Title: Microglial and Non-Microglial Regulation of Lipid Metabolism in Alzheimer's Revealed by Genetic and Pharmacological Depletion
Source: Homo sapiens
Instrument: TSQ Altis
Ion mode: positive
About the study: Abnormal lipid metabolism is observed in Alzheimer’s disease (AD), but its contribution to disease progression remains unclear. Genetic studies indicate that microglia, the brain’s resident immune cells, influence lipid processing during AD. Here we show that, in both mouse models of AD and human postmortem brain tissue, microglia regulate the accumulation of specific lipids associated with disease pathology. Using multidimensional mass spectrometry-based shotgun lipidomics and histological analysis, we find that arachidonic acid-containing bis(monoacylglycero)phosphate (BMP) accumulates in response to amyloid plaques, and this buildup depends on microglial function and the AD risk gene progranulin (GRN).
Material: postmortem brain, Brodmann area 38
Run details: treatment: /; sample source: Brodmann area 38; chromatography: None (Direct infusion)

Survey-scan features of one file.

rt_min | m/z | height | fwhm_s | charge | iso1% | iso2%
0.07 | 698.5 | 3.8e5 | 8 | - | - | -
0.09 | 806.9 | 3.9e5 | 7 | - | - | -
0.09 | 760.9 | 2.4e5 | 6 | - | - | -
0.11 | 813.0 | 2.9e5 | 4 | - | - | -
0.12 | 542.8 | 2.1e5 | 5 | - | - | -
0.14 | 801.8 | 3.3e5 | 7 | - | - | -
0.14 | 756.0 | 2.7e5 | 2 | - | - | -
0.14 | 508.4 | 1.5e5 | 4 | - | - | -
0.15 | 563.9 | 1.7e5 | 6 | - | - | -
